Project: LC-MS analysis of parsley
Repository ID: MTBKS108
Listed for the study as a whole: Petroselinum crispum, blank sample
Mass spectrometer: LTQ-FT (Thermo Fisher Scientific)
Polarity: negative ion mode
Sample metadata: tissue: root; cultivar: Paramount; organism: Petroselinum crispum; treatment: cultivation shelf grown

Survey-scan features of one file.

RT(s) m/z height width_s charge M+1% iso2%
4055 549.1768 1.3e4 18 1 24 -
4058 1106.4119 2.7e4 30 1 37 12
4060 562.2226 6.4e4 18 1 25 5
4060 1010.3315 4.6e4 20 1 48 12
4060 518.2330 1.9e4 18 1 24 5
4065 1105.4085 4.0e4 30 - - -
4068 619.2803 4.8e4 15 1 29 4
4070 405.2393 3.1e4 18 1 20 4
4073 431.2187 1.3e4 20 1 23 -
4076 591.2194 1.5e4 25 1 37 -
4076 607.2143 1.4e4 23 1 30 -
4078 680.2487 2.6e4 15 1 33 7
4091 971.4860 3.6e4 17 1 51 17
4096 661.1840 3.4e4 20 1 39 29
4096 754.2503 1.8e4 22 1 37 -
4098 1039.3252 1.4e4 18 1 67 24
4111 181.0712 1.3e4 41 - - -
4113 575.2797 2.3e4 15 1 30 5
4121 702.2825 2.3e4 18 1 31 -
4136 689.2231 1.3e4 18 1 42 -
4141 577.2402 4.7e4 18 1 30 6
4152 895.4695 2.1e4 16 1 45 11
4157 625.2074 1.7e4 18 1 32 11
4157 671.2131 1.2e4 18 1 37 -
4170 710.2954 7.0e4 20 1 30 7
4177 609.2666 1.4e4 20 1 31 -
4185 652.2905 1.5e4 17 1 39 58
4190 1265.6140 4.7e4 15 1 65 26
4190 635.3005 2.2e4 18 1 16 -
4190 646.2802 1.2e4 18 1 37 -
4192 630.2856 4.3e4 20 1 34 33
4197 923.3143 4.6e4 17 1 52 16
4202 306.0765 7.5e4 7 - - -
4202 1181.5547 7.0e4 11 1 68 26
4204 1150.4095 1.3e4 29 - - -
4206 1135.4506 2.2e4 27 - - -
4206 1152.4200 1.7e4 25 - - -
4206 181.0718 1.4e4 67 - - -
4206 648.1695 1.4e4 32 - - -
4209 548.2192 2.6e4 16 1 44 15
4209 611.2401 1.7e4 25 - - -
4211 288.0661 2.8e4 23 - - -
4211 1120.6268 2.1e4 21 - - -
4211 690.9303 1.7e4 16 - - -
4211 614.1674 1.6e4 23 - - -
4211 483.7246 1.5e4 21 - - -
4211 181.0714 1.4e4 105 - - -
4211 570.2266 1.4e4 32 - - -
4211 552.7439 1.3e4 21 - - -
4214 1372.1284 5.0e4 14 2 133 -
4214 964.8368 3.8e4 21 - - -
4214 843.1054 3.4e4 23 - - -
4214 517.7203 3.4e4 21 - - -
4214 962.2558 3.1e4 18 - - -
4214 1151.4158 3.1e4 25 - - -
4214 562.0761 3.0e4 21 - - -
4214 967.4315 3.0e4 21 - - -
4214 612.6507 2.9e4 21 - - -
4214 959.6885 2.6e4 18 - - -
4214 109.6504 2.6e4 21 - - -
4214 677.0274 2.4e4 21 - - -
4214 560.3253 2.1e4 21 - - -
4214 675.7555 1.9e4 21 - - -
4214 610.5710 1.9e4 21 - - -
4214 673.2263 1.9e4 21 - - -
4214 219.5061 1.7e4 16 - - -
4214 1127.6522 1.6e4 21 - - -
4214 479.8531 1.4e4 16 - - -
4214 966.1326 1.4e4 21 - - -
4214 1348.9433 1.3e4 21 - - -
4214 614.1527 1.3e4 19 - - -
4214 1098.4107 1.3e4 19 1 47 -
4214 847.0762 1.3e4 23 - - -
4214 615.7971 1.3e4 21 - - -
4214 550.2294 1.3e4 18 1 37 -
4214 552.7517 1.3e4 18 - - -
4214 846.0798 1.3e4 25 - - -
4214 845.0859 1.3e4 18 - - -
4214 1136.4530 1.2e4 21 1 61 -
4216 519.2149 3.3e4 21 1 34 -
4216 614.7446 3.2e4 21 - - -
4216 562.9558 3.0e4 21 - - -
4216 750.2110 2.9e4 21 - - -
4216 272.0890 2.7e4 21 - - -
4216 516.9764 2.6e4 21 - - -
4216 747.0950 2.5e4 21 - - -
4216 561.1994 2.3e4 21 - - -
4216 748.6498 2.2e4 23 - - -
4216 548.2618 2.0e4 18 - - -
4216 563.8382 1.9e4 21 - - -
4216 614.1609 1.8e4 14 - - -
4216 481.1366 1.8e4 21 - - -
4216 518.8404 1.4e4 18 - - -
4216 518.4666 1.4e4 21 - - -
4216 1354.0190 1.3e4 23 - - -
4216 613.6959 1.3e4 21 - - -
4216 839.1724 1.3e4 23 - - -
4218 1119.4802 2.3e4 25 1 71 -
4218 1124.1285 2.1e4 21 - - -
4218 1122.3748 1.7e4 21 - - -
4218 614.1434 1.7e4 14 - - -
4218 1125.8877 1.5e4 21 - - -
4218 690.9166 1.4e4 16 - - -
4218 181.0716 1.3e4 34 - - -
4218 552.7307 1.3e4 14 - - -
4220 562.2235 2.9e4 18 1 31 -
4229 1195.5705 2.9e4 16 1 66 28
4249 641.2026 3.4e4 20 1 39 8
4255 609.1460 1.7e4 10 1 25 -
4255 563.1403 1.7e4 13 1 32 -
4262 575.2797 2.3e4 15 1 27 -
4272 547.1611 1.7e4 15 1 28 -
4272 501.1555 1.6e4 18 1 34 -
4280 594.2487 4.4e4 33 1 30 6
4280 630.2851 1.7e4 43 - - -
4288 775.4644 1.8e4 15 1 44 12
4293 1063.5980 1.3e4 15 1 65 24
4295 491.2220 6.1e4 18 1 26 4
4298 589.2951 2.8e4 18 1 30 6
4298 675.3595 1.7e4 18 1 32 11
4311 449.2293 2.3e4 23 1 27 -
4318 560.2432 3.2e4 18 1 30 4
4321 387.2287 5.0e4 20 1 22 5
4336 401.2080 1.5e4 31 1 26 -
4344 952.4745 1.5e4 18 1 57 12
4357 405.2393 3.4e4 20 1 24 -
4365 531.2808 1.9e4 17 1 29 -
4370 953.3229 1.4e4 20 1 51 23
4377 721.3641 2.9e4 18 1 45 -
4379 253.0779 1.5e4 12 - - -
4382 297.0764 1.7e4 18 - - -
4382 606.2853 1.6e4 22 1 32 -
4382 614.1930 1.2e4 16 - - -
4384 641.2026 2.8e4 17 1 36 -
4384 854.1453 2.6e4 24 1 64 23
4384 964.8377 2.5e4 31 - - -
4384 614.7458 2.3e4 31 - - -
4384 962.2549 2.2e4 31 - - -
4384 750.2117 2.1e4 31 - - -
4384 967.4343 1.8e4 31 - - -
4384 959.6859 1.8e4 31 - - -
4384 748.6492 1.7e4 31 - - -
4384 610.5693 1.4e4 31 - - -
4384 690.9656 1.4e4 22 - - -
4386 687.2076 2.0e4 15 1 45 -
4386 287.0479 1.6e4 20 - - -
4386 481.1362 1.4e4 31 - - -
4388 1060.2193 7.2e4 19 1 71 27
4388 519.2151 2.2e4 31 1 33 -
4388 517.7196 2.2e4 31 - - -
4388 747.0934 1.8e4 31 - - -
4388 297.0769 1.8e4 17 1 25 -
4388 1120.6243 1.8e4 29 - - -
4388 1124.1285 1.6e4 31 - - -
4388 1127.6548 1.5e4 29 - - -
4388 1122.3736 1.4e4 29 - - -
4388 563.8393 1.3e4 31 - - -
4388 614.1673 1.3e4 19 - - -
4388 380.1139 1.2e4 20 - - -
4390 843.1054 2.5e4 36 1 41 -
4390 612.6504 2.2e4 31 - - -
4390 562.9564 2.1e4 31 - - -
4390 562.0762 2.0e4 31 - - -
4390 677.0293 1.7e4 29 - - -
4390 516.9750 1.7e4 31 - - -
4390 561.1987 1.7e4 26 - - -
4390 675.7565 1.4e4 31 - - -
4390 560.3240 1.3e4 31 - - -
4390 614.1966 1.3e4 13 - - -
4392 287.0480 1.9e4 14 - - -
4396 357.2182 2.2e4 18 1 23 -
4396 653.2862 1.5e4 15 1 34 -
4413 399.1083 1.2e4 19 1 22 -
4420 181.0713 1.3e4 133 1 8 -
4423 644.3005 3.5e4 20 1 33 6
4428 824.4153 3.2e4 15 1 48 9
4440 630.2850 1.9e4 36 1 34 -
4445 955.3182 1.9e4 18 1 61 20
4448 811.4858 4.1e4 15 1 38 15
4456 768.4255 1.5e4 17 1 57 15
4462 362.1793 3.8e4 20 1 18 3
4470 697.2279 5.5e4 16 1 37 8
4470 1000.3029 1.5e4 18 1 53 17
4473 618.2487 2.5e4 18 1 30 -
4488 357.2183 4.6e4 20 1 22 -
4488 905.3028 3.7e4 37 1 56 17
4496 937.3073 6.2e4 17 1 53 17
4496 251.0714 1.5e4 81 - - -
4498 330.9797 7.1e4 31 1 6 -
4498 564.2384 2.1e4 24 1 33 -
4500 394.9758 4.7e4 31 1 8 -
4503 594.2554 6.2e4 24 1 29 5
4503 867.3809 3.3e4 17 1 44 14
4503 479.1922 2.2e4 24 1 25 -
4503 175.0243 1.3e4 27 - - -
4510 891.3235 1.5e4 28 - - -
4512 763.4265 4.8e4 16 1 44 12
4526 856.2825 2.0e4 19 1 57 17
4526 790.2351 1.8e4 21 1 36 13
4526 1455.4883 1.4e4 14 1 90 37
4528 955.3185 1.4e4 17 1 76 26
4531 435.2501 3.5e4 21 1 27 -
4531 357.2184 2.0e4 21 1 18 -
4531 594.2489 1.7e4 17 - - -
4531 452.2402 1.2e4 21 1 27 -
4545 625.2080 2.2e4 17 1 44 11
4548 806.4181 4.8e4 17 1 44 11
4548 740.3703 2.2e4 17 1 39 -
4548 713.3519 1.8e4 14 1 34 29
4552 891.3236 2.1e4 15 1 50 17
4557 1111.5713 7.3e4 17 1 53 22
4557 175.0247 2.9e4 7 - - -
4560 181.0714 1.3e4 82 - - -
4564 175.0243 5.7e4 11 1 6 -
4564 373.1657 1.4e4 18 1 27 -
4566 920.2925 2.1e4 18 1 57 21
4566 996.4246 1.7e4 20 1 49 28
4566 567.2087 1.5e4 27 1 38 -
4566 868.3550 1.4e4 11 - - -
4569 930.3765 1.5e4 18 1 48 15
4571 1371.5085 1.7e4 13 1 83 37
4573 175.0247 4.7e4 22 1 7 -
4575 1147.4580 3.9e4 18 1 76 29
4577 759.2656 4.8e4 16 1 43 10
4582 548.2438 1.2e4 20 1 29 -
4589 955.3185 2.7e4 18 1 55 22
4592 763.4264 1.8e4 18 1 39 13
4597 813.2547 1.4e4 18 1 53 12
4597 181.0717 1.3e4 96 - - -
4608 562.3147 2.3e4 23 1 29 -
4613 728.3576 1.5e4 18 1 39 9
4615 405.2393 7.1e4 23 1 21 3
4620 181.0714 1.3e4 44 1 9 -
4631 664.2543 1.4e4 18 1 33 -
4633 696.3315 1.5e4 21 1 31 -
4641 677.3750 1.8e4 18 1 34 8
4644 533.2966 3.9e4 21 1 28 3
4649 937.3074 1.5e4 18 1 70 24
4680 417.2395 1.8e4 25 1 25 -
4683 688.2028 2.6e4 20 1 40 10
4683 661.1843 2.3e4 23 1 38 32
4686 1251.4268 4.3e4 15 1 73 35
4686 487.1399 2.9e4 17 1 29 -
4688 754.2504 3.2e4 17 1 41 10
4690 983.4352 1.9e4 14 1 64 23
4693 496.1824 6.3e4 19 1 25 3
4693 469.1634 4.3e4 19 1 25 33
4693 433.1869 2.6e4 16 1 28 -
4693 479.1925 2.0e4 19 1 24 -
4695 562.2294 1.6e4 21 - - -
4695 357.2184 1.4e4 21 1 24 -
4697 562.3151 2.3e4 26 - - -
4697 420.2139 2.0e4 26 1 22 -
4699 1102.4946 2.4e4 16 1 61 24
4702 834.5040 4.7e4 16 1 45 11
4702 910.4732 3.0e4 16 1 52 15
4704 953.3028 1.4e4 35 1 65 17
4709 279.2330 2.0e4 21 1 19 -
4712 658.3570 1.7e4 21 1 31 -
4719 1249.4111 2.3e4 18 1 83 32
4721 878.4935 7.1e4 14 1 45 13
4725 311.2227 4.2e4 21 1 16 -
4727 803.4233 5.7e4 14 1 48 13
4727 181.0712 1.4e4 32 - - -
4732 1055.5925 1.3e4 18 1 66 21
4735 838.3950 1.5e4 18 1 42 12
4735 438.2625 1.2e4 23 - - -
4738 653.3750 2.1e4 20 1 32 8
4758 181.0716 1.3e4 51 - - -
4761 1249.4100 1.9e4 47 1 82 44
4761 775.2385 1.4e4 19 1 41 15
4787 725.2231 6.2e4 18 1 39 9
4795 953.5637 7.5e4 18 1 43 14
4798 822.3998 2.0e4 17 1 40 9
4798 658.3567 1.3e4 25 1 30 -
4818 852.4108 1.2e4 18 1 54 17
4823 631.3850 1.8e4 21 1 39 -
4823 677.3902 1.5e4 21 1 37 8
4837 822.3997 1.6e4 21 1 48 -
4847 1249.4101 2.0e4 35 1 84 38
4877 741.2541 1.3e4 19 1 36 -
4892 852.4109 2.0e4 19 1 48 12
4900 559.3122 1.8e4 21 1 28 -
4922 390.1743 3.6e4 24 1 25 5
4970 647.3676 5.5e4 31 1 30 7
4970 417.2396 4.1e4 24 1 24 -
4972 504.3099 6.5e4 34 1 28 -
4972 882.5140 2.9e4 19 1 47 8
4972 623.1923 1.2e4 19 1 43 -
4974 444.9727 4.6e4 44 1 10 -
4976 380.9766 5.9e4 39 1 10 -
4976 581.3208 2.1e4 31 1 31 -
4976 554.3021 1.7e4 34 1 25 27
4983 822.4005 5.2e4 17 1 48 9
4983 884.5297 2.8e4 19 1 55 15
4983 593.2732 1.3e4 34 1 41 -
4986 181.0712 1.3e4 214 - - -
5009 501.1554 3.3e4 18 1 28 4
5019 518.3251 1.3e4 23 1 29 -
5040 526.3151 2.4e4 31 1 25 -
5050 973.5543 1.5e4 23 1 51 14
5055 905.5641 3.2e4 17 1 49 11
5057 623.1920 3.8e4 17 1 33 9
5067 971.6117 1.7e4 20 1 53 14
5077 389.2446 2.0e4 22 1 24 -
5082 1083.6645 5.8e4 22 1 56 19
5082 581.3209 1.3e4 40 1 30 -
5085 504.3099 3.4e4 30 1 28 3
5085 647.3675 3.1e4 33 1 29 6
5097 1249.4116 1.3e4 20 1 88 41
5102 478.2939 2.0e4 23 1 21 -
5110 518.3254 1.2e4 23 1 26 -
5112 404.2191 3.1e4 25 1 20 -
5112 470.2660 2.1e4 25 1 26 -
5115 377.2002 3.0e4 25 1 19 28
5133 551.2993 2.2e4 21 1 27 32
5133 515.3226 1.3e4 21 1 26 -
5135 644.3649 1.8e4 21 1 36 8
5196 429.2968 2.3e4 17 1 24 -
5203 421.2625 1.6e4 31 1 29 -
5203 391.2884 1.2e4 34 - - -
5205 804.5057 1.6e4 26 1 56 -
5205 721.5017 1.3e4 34 1 37 -
5205 181.0712 1.3e4 62 - - -
5210 453.2708 2.2e4 34 1 21 -
5210 358.2022 1.4e4 14 1 20 -
5212 561.3277 7.0e4 19 1 28 7
5220 372.2179 2.8e4 17 1 25 -
5222 578.2606 5.3e4 22 1 30 6
5222 822.4423 1.6e4 17 1 56 12
5227 485.1946 5.4e4 20 1 24 32
5229 609.2129 1.2e4 20 1 43 -
5234 512.2136 2.3e4 23 1 25 -
5247 175.0243 1.3e4 13 - - -
5250 746.3916 1.5e4 20 1 45 -
5260 871.3666 7.2e4 27 1 45 25
5260 175.0244 3.2e4 22 1 7 -
5260 399.1813 2.7e4 25 1 20 -
5260 175.0250 2.6e4 22 1 9 -
5262 593.2240 3.8e4 17 1 29 6
5262 339.1602 2.2e4 25 1 24 -
5262 888.3018 1.5e4 20 1 47 14
5265 546.2346 6.2e4 30 1 29 -
5306 517.2441 1.4e4 21 1 32 -
5346 342.2073 2.3e4 21 1 19 -
5378 453.1684 4.0e4 21 1 23 34
5378 480.1875 2.1e4 21 1 29 -
5378 417.1918 1.5e4 21 1 21 -
5383 788.4009 3.8e4 16 1 44 12
5388 370.2023 3.8e4 21 1 24 -
5396 504.3097 1.6e4 29 1 28 -
5415 806.4055 1.3e4 24 1 56 12
5458 822.3998 2.4e4 19 1 46 11
5484 517.2442 2.5e4 21 1 24 -
5484 471.2387 1.9e4 21 1 25 -
5500 494.9692 7.2e4 50 1 10 -
5500 430.9733 6.7e4 50 - - -
5502 806.4053 3.2e4 21 1 51 10
5558 471.2388 1.9e4 21 1 28 -
5560 517.2442 1.9e4 21 1 28 -
5611 825.3702 1.4e4 19 1 42 13
5614 1035.6640 1.4e4 50 1 59 -
5614 871.3760 1.4e4 19 1 48 13
5646 566.3461 6.6e4 64 1 24 3
5693 521.3120 1.5e4 19 1 36 -
5723 565.3535 1.5e4 19 1 31 -
5800 271.2278 1.2e4 21 1 13 -
5802 326.2250 2.7e4 36 1 25 -
5815 806.4055 1.9e4 26 1 50 17
5833 271.2278 1.3e4 37 1 20 -
5847 371.0991 2.0e4 50 1 19 11
5941 804.5060 2.8e4 36 - - -
5951 453.2708 6.7e4 28 1 17 5
5951 471.2751 6.1e4 23 1 26 4
5951 407.2653 2.7e4 28 1 21 8
5966 340.2407 2.5e4 23 1 25 -
5990 1088.7968 7.1e4 18 1 82 30
5990 804.5060 5.8e4 18 1 51 10
5990 854.4886 2.5e4 21 1 49 13
5990 570.1986 1.2e4 21 - - -
6000 1078.7689 1.8e4 29 1 85 46
6005 447.2753 6.4e4 16 1 26 -
6011 583.3640 2.0e4 15 1 30 -
6025 454.2741 1.4e4 25 - - -
6035 679.5008 2.1e4 14 1 28 -
6038 271.2279 5.2e4 14 1 16 -
6047 397.2547 1.9e4 195 - - -
6049 454.2742 1.6e4 21 - - -
6049 653.4268 1.6e4 16 1 40 -
6054 444.2455 1.3e4 17 - - -
6056 549.3437 1.9e4 12 1 30 -
6061 565.3536 6.0e4 15 1 37 5
6061 555.3249 2.6e4 15 1 26 23
6071 454.2744 2.1e4 25 - - -
6073 523.2471 2.1e4 17 1 26 26
6073 471.2755 1.5e4 15 1 25 -
6083 405.0871 2.1e4 25 1 22 13
6083 454.2743 1.7e4 10 - - -
6106 806.4058 4.7e4 18 1 41 10
6118 315.2541 3.5e4 33 1 19 -
